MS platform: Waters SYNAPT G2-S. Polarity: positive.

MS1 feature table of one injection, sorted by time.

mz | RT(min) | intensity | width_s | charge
219.8971 | 4.76 | 4.2e2 | 93 | -
285.8812 | 4.76 | 2.9e2 | 96 | -
168.9247 | 4.76 | 2.6e2 | 41 | -
134.9421 | 4.76 | 2.4e2 | 48 | -
229.8590 | 4.76 | 2.4e2 | 28 | -
127.9695 | 4.76 | 2.4e2 | 53 | -
193.9167 | 4.82 | 1.0e3 | 181 | -
307.8609 | 4.82 | 8.3e2 | 141 | -
201.8872 | 4.82 | 6.7e2 | 132 | -
248.9038 | 4.82 | 2.3e2 | 45 | -
309.9367 | 4.88 | 1.9e3 | 222 | -
246.8942 | 4.88 | 6.5e2 | 137 | -
263.9030 | 4.88 | 4.2e2 | 64 | -
178.1238 | 4.88 | 3.8e2 | 53 | -
311.8350 | 4.88 | 2.9e2 | 20 | -
261.1290 | 4.88 | 2.7e2 | 56 | -
124.0586 | 4.88 | 2.5e2 | 48 | -
177.1277 | 4.96 | 1.0e3 | 23 | -
266.9146 | 4.96 | 8.9e2 | 128 | -
241.8808 | 4.96 | 4.5e2 | 45 | -
243.8997 | 4.96 | 3.7e2 | 144 | -
141.0710 | 4.96 | 3.1e2 | 40 | -
138.9730 | 4.96 | 2.5e2 | 81 | -
125.9635 | 4.96 | 2.4e2 | 45 | -
228.8832 | 4.96 | 2.3e2 | 25 | -
184.8855 | 5.02 | 1.6e3 | 173 | -
301.0748 | 5.02 | 6.7e2 | 73 | -
262.8572 | 5.02 | 5.5e2 | 76 | -
205.0606 | 5.02 | 5.2e2 | 16 | -
230.8883 | 5.02 | 4.4e2 | 45 | -
220.9333 | 5.02 | 4.2e2 | 56 | -
179.9917 | 5.02 | 4.1e2 | 60 | -
159.1164 | 5.02 | 2.8e2 | 48 | -
196.9125 | 5.10 | 1.2e3 | 132 | -
150.9146 | 5.10 | 1.0e3 | 80 | -
243.8833 | 5.10 | 5.9e2 | 76 | -
144.9827 | 5.10 | 3.8e2 | 193 | -
168.9174 | 5.10 | 3.5e2 | 53 | -
119.0893 | 5.10 | 3.5e2 | 32 | -
210.9292 | 5.10 | 3.3e2 | 76 | -
149.9275 | 5.10 | 2.8e2 | 49 | -
240.8828 | 5.10 | 2.6e2 | 23 | -
259.8925 | 5.10 | 2.0e2 | 28 | -
357.8415 | 5.15 | 6.2e2 | 32 | -
166.9589 | 5.15 | 5.5e2 | 73 | -
245.0975 | 5.15 | 4.6e2 | 20 | -
142.9902 | 5.15 | 4.5e2 | 33 | -
282.2239 | 5.15 | 3.4e2 | 32 | -
280.0953 | 5.15 | 3.1e2 | 40 | -
165.9228 | 5.15 | 3.0e2 | 40 | -
131.9303 | 5.15 | 1.7e2 | 41 | -
290.8582 | 5.23 | 2.3e3 | 231 | 1
158.9617 | 5.23 | 2.3e3 | 258 | -
142.9665 | 5.23 | 1.7e3 | 267 | -
133.0654 | 5.23 | 1.1e3 | 15 | -
275.8890 | 5.23 | 4.9e2 | 108 | -
313.8813 | 5.23 | 3.7e2 | 53 | -
110.9609 | 5.23 | 3.5e2 | 89 | -
296.9055 | 5.23 | 3.5e2 | 36 | -
348.8882 | 5.23 | 2.9e2 | 112 | -
303.8833 | 5.23 | 2.8e2 | 104 | -
100.9320 | 5.23 | 2.7e2 | 125 | -
392.8135 | 5.23 | 2.6e2 | 25 | -
253.1422 | 5.23 | 2.4e2 | 36 | -
131.9637 | 5.23 | 2.0e2 | 33 | -
188.9378 | 5.29 | 8.9e2 | 222 | -
243.8862 | 5.29 | 6.7e2 | 28 | -
213.9238 | 5.29 | 6.0e2 | 53 | -
104.0093 | 5.29 | 3.4e2 | 25 | -
153.9198 | 5.29 | 3.4e2 | 32 | -
127.9795 | 5.29 | 3.3e2 | 48 | -
121.9575 | 5.29 | 2.3e2 | 23 | -
214.8937 | 5.29 | 1.8e2 | 25 | -
189.8655 | 5.29 | 1.6e2 | 36 | -
269.9127 | 5.35 | 1.8e3 | 65 | -
172.9771 | 5.35 | 1.1e3 | 219 | -
125.9864 | 5.35 | 1.1e3 | 198 | -
149.9069 | 5.35 | 9.6e2 | 53 | -
116.9709 | 5.35 | 4.5e2 | 16 | -
115.9799 | 5.35 | 3.3e2 | 45 | -
182.9349 | 5.35 | 3.0e2 | 45 | -
411.7574 | 5.35 | 2.5e2 | 20 | -
178.9094 | 5.35 | 2.3e2 | 28 | -
172.8626 | 5.35 | 2.2e2 | 25 | -
182.0568 | 5.35 | 1.6e2 | 45 | -
196.8864 | 5.43 | 7.2e2 | 214 | -
242.8906 | 5.43 | 6.5e2 | 112 | -
197.9176 | 5.43 | 5.9e2 | 32 | -
217.8857 | 5.43 | 3.7e2 | 36 | -
251.8986 | 5.43 | 3.7e2 | 32 | -
288.8635 | 5.43 | 3.7e2 | 73 | -
181.9864 | 5.43 | 3.2e2 | 32 | -
235.1687 | 5.43 | 2.5e2 | 36 | -
193.9498 | 5.43 | 2.1e2 | 21 | -
270.9079 | 5.48 | 1.0e3 | 35 | -
135.9924 | 5.48 | 8.9e2 | 81 | -
197.9107 | 5.48 | 8.7e2 | 40 | -
251.9070 | 5.48 | 5.9e2 | 23 | -
273.8906 | 5.48 | 5.0e2 | 49 | -
145.9301 | 5.48 | 3.2e2 | 36 | -
